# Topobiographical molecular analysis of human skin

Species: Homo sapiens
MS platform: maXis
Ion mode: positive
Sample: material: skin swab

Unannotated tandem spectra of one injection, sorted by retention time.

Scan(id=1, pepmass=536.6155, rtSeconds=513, x=[107.9630, 133.0818, 192.0028, 214.2224, 219.1217, 231.2012, 233.9089, 239.1348, 270.3215, 284.2888, 326.9134, 340.3689, 365.1295, 451.2867, 454.7909, 470.3307, 482.3906, 493.4162], h=[29, 28, 34, 32, 32, 43, 35, 35, 41, 100, 46, 35, 47, 43, 34, 29, 34, 49])

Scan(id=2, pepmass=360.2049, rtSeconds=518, x=[105.0331, 106.0382, 107.9670, 151.1195, 159.0800, 160.9917, 163.0756, 164.0796, 165.0805, 226.9502], h=[39, 10, 3, 3, 3, 3, 100, 15, 6, 3])

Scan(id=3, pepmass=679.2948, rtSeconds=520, x=[109.0669, 123.0128, 139.1100, 249.8886, 252.1158, 336.9475, 337.0241, 337.1035, 337.1775, 338.1070, 339.1090, 363.1852, 365.0861, 365.1354, 366.1398, 367.1346, 503.2187, 677.5223], h=[2, 2, 2, 2, 3, 2, 3, 64, 2, 16, 3, 2, 3, 100, 31, 7, 2, 2])

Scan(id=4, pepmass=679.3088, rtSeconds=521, x=[105.0361, 137.8419, 141.1176, 143.0849, 155.0978, 335.8862, 336.8453, 337.0351, 337.1052, 337.2468, 338.1077, 339.1117, 365.1355, 366.1396, 443.8369, 546.5121, 676.4720, 677.4866], h=[2, 2, 2, 2, 2, 2, 2, 2, 39, 2, 7, 4, 100, 27, 2, 2, 2, 2])

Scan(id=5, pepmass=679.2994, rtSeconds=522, x=[90.9738, 141.1153, 152.1209, 217.0984, 241.1993, 289.2258, 322.7242, 337.1034, 338.1068, 339.1088, 340.1413, 347.2890, 365.1351, 366.1413, 367.1416, 368.1517, 676.4875, 677.5792], h=[3, 5, 3, 3, 3, 3, 3, 69, 17, 5, 3, 3, 100, 45, 5, 4, 3, 3])

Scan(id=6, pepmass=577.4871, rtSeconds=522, x=[115.1130, 117.0918, 173.1550, 243.1796, 261.1100, 269.7202, 337.1067, 338.1086, 339.1119, 356.7770, 365.1367, 536.5870, 562.5012, 568.9329, 569.4336, 569.9260, 571.4059, 575.4844], h=[24, 16, 25, 18, 53, 26, 75, 22, 29, 18, 38, 19, 27, 100, 51, 21, 38, 19])

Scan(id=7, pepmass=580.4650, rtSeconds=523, x=[117.0909, 173.1525, 212.1871, 236.1584, 255.0668, 267.1586, 270.2167, 298.7440, 337.1028, 568.9259, 569.4302, 569.9434, 571.4062, 571.9163, 577.4545, 577.9443, 578.4496, 578.9457], h=[45, 50, 28, 27, 27, 39, 27, 32, 32, 49, 46, 47, 82, 56, 74, 100, 99, 39])

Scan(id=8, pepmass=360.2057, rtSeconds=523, x=[87.9163, 104.9962, 105.0336, 106.0440, 153.0862, 162.9726, 163.0064, 163.0468, 163.0757, 164.0800, 165.0920, 213.1091, 270.8806, 298.2939, 310.2173, 334.3284, 360.2054], h=[3, 3, 61, 2, 3, 2, 2, 3, 100, 17, 3, 2, 3, 3, 4, 2, 3])

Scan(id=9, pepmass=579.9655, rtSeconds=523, x=[115.1126, 117.0912, 173.1520, 233.1707, 243.1733, 289.2664, 337.0996, 365.1259, 536.5728, 568.9302, 569.4357, 569.9320, 571.4097, 571.9080, 572.4053, 577.4482, 577.9481, 578.4545], h=[13, 20, 18, 18, 20, 14, 16, 26, 15, 59, 44, 23, 29, 48, 17, 100, 98, 51])

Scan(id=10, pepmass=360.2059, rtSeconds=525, x=[105.0336, 106.0368, 106.9674, 107.9630, 149.0637, 162.9860, 163.0114, 163.0761, 164.0782, 165.0854, 221.1159], h=[42, 9, 3, 2, 2, 3, 2, 100, 16, 3, 3])

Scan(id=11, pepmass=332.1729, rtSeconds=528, x=[105.0331, 106.0401, 149.0589, 150.0653, 151.0634, 151.0951, 265.0869], h=[18, 6, 100, 18, 4, 4, 5])

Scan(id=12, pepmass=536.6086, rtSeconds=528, x=[127.0816, 133.0863, 167.0573, 175.9568, 255.2319, 256.2304, 265.2294, 274.0807, 281.0837, 281.2704, 283.1677, 284.2962, 290.2106, 317.8207, 327.1902, 372.1638, 520.5104, 534.5715], h=[42, 43, 43, 36, 38, 36, 40, 36, 36, 36, 40, 100, 38, 38, 38, 38, 40, 38])

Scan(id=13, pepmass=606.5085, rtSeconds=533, x=[108.0849, 173.1515, 174.1548, 233.1704, 241.1900, 255.2332, 298.7509, 299.2231, 337.1007, 365.1323, 366.1340, 560.9367, 597.9536, 598.4492, 598.9562, 600.4323, 600.9576, 602.5233], h=[30, 34, 29, 40, 31, 39, 36, 29, 52, 100, 32, 28, 71, 85, 38, 72, 33, 30])

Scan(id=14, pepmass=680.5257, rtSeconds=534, x=[251.0466, 327.0764, 337.1036, 338.1076, 339.1056, 365.1353, 366.1367, 367.1423, 368.1435, 383.1403, 384.1418, 439.2018, 440.2049, 495.2649, 496.2667, 663.4517, 664.4561, 665.4711], h=[5, 11, 45, 16, 4, 100, 34, 6, 5, 18, 6, 14, 8, 7, 5, 34, 10, 5])

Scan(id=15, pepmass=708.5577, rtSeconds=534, x=[243.1021, 243.9430, 248.9560, 251.0594, 275.1088, 296.9493, 307.1033, 327.0771, 329.0919, 337.0972, 365.1353, 366.1385, 367.1450, 383.1373, 384.1465, 663.4483, 664.4552, 665.4773], h=[5, 4, 4, 4, 4, 5, 5, 9, 4, 5, 100, 26, 7, 12, 5, 20, 9, 4])

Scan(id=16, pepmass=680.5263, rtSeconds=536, x=[233.0369, 251.0457, 327.0752, 328.0838, 337.1048, 338.1092, 365.1346, 366.1381, 367.1391, 383.1396, 384.1395, 439.2038, 440.2076, 495.2667, 607.3917, 663.4539, 664.4539, 665.4579], h=[3, 6, 10, 5, 47, 16, 100, 22, 4, 17, 6, 20, 5, 10, 7, 47, 32, 7])

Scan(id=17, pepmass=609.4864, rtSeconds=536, x=[147.0603, 158.9623, 173.1547, 231.1924, 233.1717, 269.7169, 292.7022, 501.8994, 596.4694, 597.9446, 598.4442, 598.6542, 598.9656, 600.4307, 606.4675, 606.9708, 607.4658, 607.9614], h=[12, 11, 14, 14, 13, 11, 12, 11, 19, 34, 62, 11, 11, 38, 100, 80, 59, 34])

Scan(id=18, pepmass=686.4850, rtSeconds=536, x=[112.0924, 174.1600, 185.1306, 211.1601, 214.1582, 243.1701, 273.1927, 275.1615, 336.7614, 349.2111, 365.1344, 384.1421, 423.3439, 518.8696, 585.3936, 665.4610, 683.6744, 684.5250], h=[48, 48, 50, 48, 50, 54, 42, 40, 44, 40, 81, 40, 46, 40, 40, 100, 48, 75])

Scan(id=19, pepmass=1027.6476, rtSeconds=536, x=[119.0862, 181.8930, 215.1371, 243.9368, 299.2460, 365.1359, 365.1925, 366.1384, 367.1408, 439.2176, 440.2126, 496.2907, 551.3182, 579.8264, 607.4040, 664.4563, 667.3854, 685.4268], h=[8, 8, 9, 8, 7, 100, 9, 25, 8, 7, 8, 9, 8, 7, 8, 11, 8, 19])

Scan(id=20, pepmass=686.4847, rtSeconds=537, x=[135.0803, 159.1404, 197.1002, 257.2469, 273.1979, 280.2378, 297.2773, 323.2883, 343.1847, 440.1961, 505.3533, 534.8524, 535.1402, 601.4991, 665.4442, 666.4718, 679.4667, 684.6289], h=[42, 44, 48, 40, 85, 44, 46, 44, 40, 71, 54, 48, 42, 42, 100, 54, 50, 48])

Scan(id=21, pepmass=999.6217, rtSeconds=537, x=[105.0676, 184.8900, 255.2289, 337.1057, 338.1102, 339.1152, 358.2573, 366.2498, 378.7406, 685.4334, 685.5269, 686.4414, 711.8093, 712.8123, 785.5327, 794.7828, 972.4890], h=[6, 5, 5, 100, 28, 9, 5, 7, 5, 20, 5, 12, 5, 5, 5, 5, 6])

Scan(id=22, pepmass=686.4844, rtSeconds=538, x=[141.1130, 148.1257, 174.1181, 206.1370, 243.1735, 272.2012, 291.2075, 307.2477, 337.1086, 429.2763, 439.1996, 439.8082, 440.2101, 447.3333, 665.4590, 666.4676, 677.5121, 684.5623], h=[83, 56, 71, 54, 59, 63, 59, 56, 68, 80, 61, 56, 61, 56, 100, 100, 59, 59])

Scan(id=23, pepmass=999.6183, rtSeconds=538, x=[135.1126, 205.0849, 273.1797, 295.2524, 299.0604, 301.2099, 309.2795, 337.0133, 337.1046, 338.1106, 535.8920, 662.5198, 665.4573, 685.4372, 686.4420, 706.8154, 707.4975, 997.6356], h=[8, 9, 8, 7, 7, 7, 9, 9, 100, 53, 7, 7, 7, 23, 22, 7, 8, 7])

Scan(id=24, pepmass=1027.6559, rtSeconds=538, x=[115.1102, 302.0248, 364.9609, 365.1350, 366.1352, 367.1140, 367.2017, 368.1548, 404.2503, 495.2568, 553.3433, 603.0409, 663.4731, 685.4310, 686.4390, 815.5449, 858.8277, 864.2787], h=[5, 5, 5, 100, 19, 5, 5, 4, 5, 5, 6, 6, 4, 14, 6, 5, 5, 5])

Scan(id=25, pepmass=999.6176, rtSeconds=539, x=[125.0924, 266.8803, 289.2293, 299.1842, 337.1042, 337.2484, 338.1049, 339.1072, 352.2124, 354.8968, 655.2317, 664.4643, 685.4350, 686.4285, 687.4420, 774.4265, 827.6959, 997.3175], h=[3, 3, 3, 4, 100, 4, 17, 5, 3, 3, 3, 5, 22, 6, 5, 3, 4, 4])

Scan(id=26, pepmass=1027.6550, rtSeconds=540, x=[115.1166, 145.9581, 243.0991, 365.1355, 366.1354, 367.1402, 377.2406, 474.8954, 495.2655, 552.3288, 573.4334, 615.7832, 685.4285, 686.4509, 692.2693, 845.9984, 901.3005, 912.5999], h=[8, 11, 8, 100, 46, 7, 8, 10, 7, 8, 8, 8, 15, 6, 8, 10, 8, 9])

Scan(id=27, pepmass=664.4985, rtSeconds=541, x=[151.1147, 269.2483, 285.2091, 383.1403, 383.4253, 439.1986, 441.3062, 495.2648, 495.7842, 496.2698, 551.3262, 552.3295, 607.3896, 608.3795, 656.5146, 658.1306, 661.4351, 662.5016], h=[9, 20, 9, 12, 11, 23, 11, 100, 10, 46, 36, 17, 18, 15, 9, 10, 10, 17])

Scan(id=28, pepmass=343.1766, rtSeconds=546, x=[94.9981, 105.0330, 106.0402, 107.9650, 131.0845, 163.0750, 164.0779, 175.0270, 177.1113, 183.1125, 259.1156, 261.1115, 267.1563, 291.1968, 293.0322, 295.0540, 341.2847, 343.1812], h=[5, 48, 5, 8, 4, 100, 13, 4, 4, 5, 5, 9, 6, 3, 5, 5, 3, 4])

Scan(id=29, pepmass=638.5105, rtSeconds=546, x=[107.9691, 115.1122, 173.1552, 231.1960, 291.2122, 298.7302, 327.7550, 337.1052, 337.2614, 365.1367, 626.9656, 627.4736, 629.4622, 635.4891, 635.5569, 635.9903, 636.4826, 636.9877], h=[16, 18, 36, 23, 16, 17, 14, 15, 15, 19, 31, 30, 14, 98, 14, 84, 100, 17])

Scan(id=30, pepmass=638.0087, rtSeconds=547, x=[115.1112, 117.0937, 173.1520, 231.1933, 272.1947, 298.7450, 301.2168, 327.7666, 330.7353, 337.1014, 427.3197, 626.9690, 627.4691, 629.4532, 629.9716, 635.4837, 635.9900, 636.4901], h=[17, 14, 21, 10, 9, 9, 11, 9, 9, 10, 9, 29, 24, 13, 21, 81, 100, 68])

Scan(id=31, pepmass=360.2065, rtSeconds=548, x=[105.0327, 106.0399, 107.9668, 123.9395, 125.0901, 158.9673, 163.0062, 163.0757, 164.0774, 165.0792, 189.0605, 192.9434, 268.3048, 343.1439], h=[29, 2, 2, 2, 2, 2, 1, 100, 11, 3, 2, 2, 2, 1])

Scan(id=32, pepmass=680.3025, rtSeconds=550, x=[117.0919, 158.0986, 243.0898, 279.2401, 283.2582, 285.2663, 337.1067, 338.1074, 338.2994, 339.1050, 359.2552, 365.1358, 365.7552, 366.1395, 367.1396, 383.1400, 663.4537, 676.4878], h=[2, 2, 2, 2, 4, 2, 57, 11, 2, 2, 2, 100, 2, 18, 6, 3, 4, 2])

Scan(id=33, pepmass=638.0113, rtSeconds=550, x=[121.0974, 173.1483, 181.1162, 227.2003, 283.2607, 311.2972, 321.1046, 328.7495, 337.0975, 356.7797, 366.1356, 397.3083, 627.4745, 627.9737, 634.9792, 635.4882, 635.9898, 636.4906], h=[9, 16, 9, 10, 16, 9, 10, 10, 16, 9, 9, 9, 17, 13, 12, 100, 88, 37])

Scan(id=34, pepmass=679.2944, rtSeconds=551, x=[212.0944, 267.1141, 283.2617, 301.7276, 337.1052, 338.1063, 365.0672, 365.1359, 365.8055, 366.1407, 367.1399, 368.1395, 495.2563, 607.3944, 663.4503, 670.9911, 675.5039, 677.5198], h=[1, 1, 2, 1, 52, 10, 1, 100, 1, 22, 6, 1, 1, 1, 3, 1, 1, 1])

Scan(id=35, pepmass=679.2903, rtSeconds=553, x=[140.9973, 233.1756, 257.2054, 283.2214, 337.1039, 338.1063, 339.1143, 348.1382, 365.1363, 366.1400, 367.1425, 373.3002, 383.1371, 439.1972, 607.3777, 663.4493, 664.4485, 665.4557], h=[2, 3, 2, 2, 52, 15, 3, 2, 100, 27, 5, 2, 3, 2, 2, 4, 3, 3])

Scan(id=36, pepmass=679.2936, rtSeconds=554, x=[175.1272, 229.1380, 230.1504, 239.1257, 241.2150, 283.2630, 298.7447, 337.1053, 338.1077, 339.1114, 340.9269, 360.2812, 365.1358, 366.1397, 367.1425, 383.1416, 663.4569, 676.5380], h=[2, 2, 2, 2, 2, 3, 2, 39, 12, 4, 2, 3, 100, 27, 5, 3, 4, 2])

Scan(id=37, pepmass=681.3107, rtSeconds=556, x=[233.1799, 243.1056, 243.1738, 281.0409, 335.8795, 335.9560, 337.1039, 338.1066, 339.1084, 362.9146, 365.1363, 366.1376, 367.1398, 383.1218, 430.7529, 523.8144, 663.4469, 679.5501], h=[2, 2, 2, 2, 2, 3, 65, 12, 8, 3, 100, 33, 10, 3, 2, 2, 3, 3])

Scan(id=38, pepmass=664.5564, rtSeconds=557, x=[126.1086, 141.1101, 171.1219, 173.1595, 232.1941, 269.2536, 289.2375, 301.0548, 337.0939, 365.1352, 386.2967, 406.2800, 445.3174, 655.6170, 655.9994, 656.4982, 659.4583, 662.1712], h=[27, 41, 27, 30, 31, 100, 52, 30, 38, 44, 30, 31, 30, 28, 55, 91, 28, 32])

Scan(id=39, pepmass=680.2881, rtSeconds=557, x=[233.1738, 264.2721, 282.9540, 327.0791, 337.1054, 338.1087, 339.1130, 363.3979, 365.1354, 366.1385, 367.1398, 368.1437, 383.1431, 439.2016, 476.3311, 495.2448, 663.4612, 677.6084], h=[2, 2, 2, 2, 53, 10, 4, 2, 100, 28, 7, 2, 4, 3, 2, 3, 2, 2])

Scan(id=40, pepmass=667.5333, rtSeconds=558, x=[117.0908, 118.0945, 173.1512, 233.1756, 269.7143, 311.2968, 337.1039, 365.1367, 655.9913, 656.4926, 658.9572, 664.5062, 664.9451, 665.0094, 665.1391, 665.4144, 665.5067, 666.0057], h=[13, 6, 10, 7, 11, 9, 8, 17, 16, 12, 9, 100, 8, 70, 7, 9, 35, 12])

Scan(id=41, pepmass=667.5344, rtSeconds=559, x=[115.1117, 173.1525, 208.9298, 233.1698, 325.1972, 351.1273, 353.0782, 656.0038, 656.5113, 656.9878, 658.4911, 658.9863, 663.8382, 664.1689, 664.5092, 665.0081, 665.5098, 666.0085], h=[8, 12, 7, 8, 8, 9, 8, 23, 8, 10, 9, 7, 10, 11, 100, 76, 60, 28])

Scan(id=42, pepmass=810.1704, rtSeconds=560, x=[173.1539, 231.2103, 262.1943, 263.8551, 280.7307, 283.2640, 284.2607, 312.2976, 329.2436, 337.1064, 365.1323, 429.2928, 438.3416, 499.3487, 500.3271, 559.3652, 802.9428, 808.1799], h=[100, 38, 44, 38, 33, 95, 42, 39, 44, 53, 55, 36, 39, 38, 34, 33, 36, 34])

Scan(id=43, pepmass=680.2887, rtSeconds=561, x=[115.1102, 197.9721, 259.9198, 279.9483, 327.0767, 337.1053, 338.1059, 339.1161, 365.1350, 366.1381, 367.1415, 368.1388, 383.1388, 397.2835, 612.9150, 664.4573, 677.6158, 678.5087], h=[3, 2, 2, 2, 2, 45, 11, 3, 100, 21, 6, 4, 2, 2, 2, 3, 2, 2])

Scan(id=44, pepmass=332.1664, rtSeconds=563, x=[105.0324, 106.0359, 107.9662, 125.0791, 149.0597, 150.0625, 151.0656, 153.1085, 184.8933, 195.1010, 209.1167, 249.9171, 265.0774, 295.0851, 330.1858, 330.3016], h=[23, 3, 3, 3, 100, 12, 3, 4, 3, 4, 4, 4, 3, 3, 2, 3])

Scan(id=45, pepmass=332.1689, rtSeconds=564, x=[105.0332, 106.0388, 107.9665, 109.0546, 113.0587, 123.9456, 129.9943, 130.9820, 141.0847, 148.9553, 149.0604, 150.0636, 182.0863, 247.8843, 259.2471, 296.1962, 317.2009], h=[19, 2, 2, 2, 2, 1, 2, 2, 2, 2, 100, 15, 2, 2, 1, 1, 2])

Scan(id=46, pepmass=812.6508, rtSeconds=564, x=[117.0934, 173.1543, 175.1335, 231.1944, 233.1777, 283.2616, 337.1113, 365.1384, 366.1339, 378.2183, 737.1818, 808.6873, 809.0846, 809.6115, 810.1166, 810.4639, 810.6139, 811.1136], h=[10, 10, 11, 10, 9, 15, 10, 25, 20, 8, 7, 14, 8, 74, 100, 10, 71, 24])

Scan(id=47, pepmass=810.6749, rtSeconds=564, x=[97.0635, 101.1069, 117.0904, 159.9843, 173.1533, 221.1396, 255.0701, 283.2622, 284.2698, 291.2143, 331.2092, 337.1028, 365.1382, 366.1331, 409.1464, 807.6091, 808.6736, 809.1129], h=[19, 19, 85, 21, 39, 21, 20, 54, 43, 28, 20, 19, 100, 45, 20, 24, 58, 30])

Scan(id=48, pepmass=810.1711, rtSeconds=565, x=[173.1548, 175.1323, 185.1388, 243.1704, 271.2474, 283.2604, 284.2623, 291.2108, 365.1327, 366.1373, 408.2780, 430.2850, 478.3420, 481.3735, 731.5024, 732.5192, 801.1122, 807.6064], h=[58, 15, 15, 15, 14, 64, 19, 14, 100, 36, 14, 14, 14, 14, 15, 15, 23, 15])

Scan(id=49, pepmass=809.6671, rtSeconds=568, x=[117.0909, 173.1544, 183.2067, 231.1979, 281.2481, 283.2645, 307.2618, 349.2518, 388.2369, 388.2683, 594.4291, 601.4206, 615.1218, 806.5183, 806.5786, 806.6638, 807.5313, 807.6777], h=[81, 63, 58, 56, 65, 98, 79, 56, 56, 56, 67, 60, 60, 98, 81, 100, 63, 86])

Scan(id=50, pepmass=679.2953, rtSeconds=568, x=[117.0936, 133.0840, 142.0759, 147.1206, 216.9138, 337.1062, 337.1664, 338.1067, 339.1958, 363.2799, 365.1351, 366.1374, 367.1427, 429.1031, 435.8139, 463.8459, 495.2662, 508.9127], h=[2, 2, 2, 2, 2, 47, 2, 17, 2, 2, 100, 22, 3, 2, 2, 2, 2, 2])

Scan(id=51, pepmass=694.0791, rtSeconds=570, x=[117.0948, 173.1533, 175.1377, 233.1705, 243.9587, 255.2359, 307.7430, 321.1689, 353.0770, 381.1106, 381.2134, 382.1134, 389.2880, 417.1973, 685.0256, 685.5381, 686.0529, 691.5165], h=[100, 70, 38, 32, 33, 72, 33, 33, 48, 74, 39, 54, 32, 32, 59, 52, 39, 41])

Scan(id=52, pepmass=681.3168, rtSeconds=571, x=[189.1482, 203.0626, 216.9140, 337.1052, 337.1534, 338.1081, 339.1129, 365.0484, 365.1360, 366.1385, 367.1436, 368.1473, 379.2484, 497.3398, 551.3289, 678.4547, 678.4962, 679.5272], h=[1, 1, 1, 39, 1, 11, 3, 1, 100, 27, 7, 2, 1, 1, 1, 1, 1, 1])

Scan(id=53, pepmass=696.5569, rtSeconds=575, x=[115.1113, 173.1522, 231.1959, 233.1725, 255.2311, 327.7534, 353.0747, 381.1087, 384.1059, 563.3795, 678.4861, 685.0276, 686.0229, 687.4945, 693.5283, 694.0343, 694.5323, 695.0348], h=[10, 17, 5, 5, 6, 6, 6, 9, 5, 6, 7, 6, 9, 5, 100, 87, 50, 32])

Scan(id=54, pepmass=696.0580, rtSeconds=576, x=[115.1129, 173.1545, 175.1323, 231.1936, 233.1692, 255.2318, 256.2390, 309.2854, 327.7662, 381.1136, 685.0128, 685.5160, 686.0153, 692.5867, 693.5322, 694.0327, 694.4143, 694.5311], h=[10, 20, 6, 8, 8, 11, 10, 7, 10, 11, 7, 7, 6, 8, 96, 100, 7, 49])

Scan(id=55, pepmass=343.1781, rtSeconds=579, x=[104.8760, 105.0337, 106.0361, 117.0854, 121.1039, 123.9452, 141.1176, 163.0761, 164.0797, 196.1103, 239.1501, 261.1071, 278.0551, 295.1668, 341.1982, 341.2896], h=[6, 34, 6, 5, 5, 5, 8, 100, 20, 6, 6, 5, 6, 6, 5, 5])

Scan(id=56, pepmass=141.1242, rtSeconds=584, x=[112.0876, 113.0925, 116.9715], h=[100, 38, 14])

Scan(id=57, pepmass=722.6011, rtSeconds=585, x=[117.0928, 173.1528, 232.2051, 243.9464, 281.2516, 283.2627, 299.7384, 340.9306, 351.7426, 365.1346, 381.1095, 719.5704, 719.6201, 719.8265, 719.8745, 720.3067, 720.5544, 720.6451], h=[46, 89, 34, 30, 40, 79, 30, 38, 32, 33, 100, 32, 39, 30, 44, 32, 44, 85])

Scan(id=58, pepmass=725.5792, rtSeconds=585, x=[115.1089, 117.0900, 173.1526, 193.0845, 214.1556, 327.7734, 337.1068, 371.2393, 381.1158, 485.1942, 619.4205, 714.5380, 721.6525, 722.5510, 723.0502, 723.1859, 723.5583, 724.0518], h=[14, 17, 11, 7, 7, 8, 11, 9, 8, 8, 7, 19, 8, 59, 100, 9, 43, 42])

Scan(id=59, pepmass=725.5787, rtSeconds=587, x=[115.1117, 117.0914, 173.1557, 231.1922, 255.1577, 337.1039, 365.1321, 369.2583, 381.1065, 383.1121, 714.5474, 715.0289, 722.5508, 722.8518, 723.0521, 723.5590, 723.8466, 724.0458], h=[14, 20, 28, 16, 10, 13, 12, 10, 30, 15, 14, 19, 100, 16, 91, 38, 11, 15])

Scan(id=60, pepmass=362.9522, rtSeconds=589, x=[105.0126, 105.0330, 106.0359, 158.9636, 163.0753, 164.0785, 165.0845, 192.9491, 226.9559, 243.1008, 360.1530, 361.1650], h=[6, 42, 22, 17, 100, 43, 5, 5, 8, 4, 6, 6])

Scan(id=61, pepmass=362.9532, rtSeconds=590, x=[91.0536, 92.0543, 105.0333, 106.0360, 107.0395, 136.1153, 141.1178, 158.9647, 163.0756, 163.1104, 164.0765, 165.0814, 179.1016, 193.9557, 207.0201, 226.9530, 243.0985, 243.1240], h=[6, 7, 33, 14, 7, 6, 7, 13, 100, 7, 38, 7, 6, 9, 7, 11, 13, 7])

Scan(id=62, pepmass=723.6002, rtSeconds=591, x=[117.0892, 173.1525, 196.9803, 226.9495, 232.2028, 283.2618, 381.1144, 382.1086, 388.2727, 583.8878, 714.0390, 717.5034, 719.6448, 720.6338, 721.4299, 721.5026, 721.6608, 721.8543], h=[50, 33, 29, 41, 29, 40, 100, 44, 30, 34, 44, 31, 30, 42, 30, 34, 63, 52])

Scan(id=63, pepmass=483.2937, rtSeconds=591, x=[74.9762, 112.0859, 133.0860, 141.1131, 149.0589, 189.0526, 192.0305, 224.0648, 243.9500, 265.9612, 267.1404, 338.1132, 413.2754, 481.7317, 483.2910], h=[9, 17, 11, 100, 11, 9, 7, 11, 6, 8, 8, 8, 7, 9, 9])

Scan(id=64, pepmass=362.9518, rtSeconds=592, x=[105.0341, 106.0361, 120.9881, 158.9638, 163.0738, 164.0766, 165.0794, 226.9490, 242.9289, 243.0977, 294.9419, 301.1274, 320.2469], h=[82, 27, 13, 13, 100, 55, 13, 13, 13, 39, 13, 13, 19])

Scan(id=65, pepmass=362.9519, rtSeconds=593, x=[105.0339, 106.0352, 158.9637, 163.0752, 164.0786, 166.0900, 196.0994, 226.9498, 243.0988, 244.1047, 249.1696, 294.9246, 336.8912, 357.7570], h=[44, 20, 44, 100, 82, 14, 14, 28, 10, 18, 12, 11, 10, 12])

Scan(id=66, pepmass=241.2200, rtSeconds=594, x=[105.0310, 106.0400, 108.9633, 123.1166, 128.1127, 156.8880, 160.9894, 163.0820, 164.0794, 184.1339, 203.9902, 216.9668, 218.9479, 233.0887], h=[70, 70, 70, 63, 67, 63, 70, 60, 80, 83, 100, 67, 60, 73])

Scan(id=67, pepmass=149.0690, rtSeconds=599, x=[105.0327, 106.0426, 108.9175, 112.9541, 130.0092, 130.9637, 131.9739, 133.0611, 136.9911, 146.9590], h=[100, 18, 14, 25, 33, 14, 12, 16, 24, 13])

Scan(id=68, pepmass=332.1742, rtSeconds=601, x=[84.9494, 105.0331, 105.0940, 106.0378, 138.9693, 143.0944, 149.0599, 150.0621, 151.0635, 159.8635, 241.1066, 272.8904, 284.8800, 293.1775, 304.8821], h=[3, 16, 2, 3, 2, 3, 100, 14, 3, 3, 2, 3, 2, 3, 5])
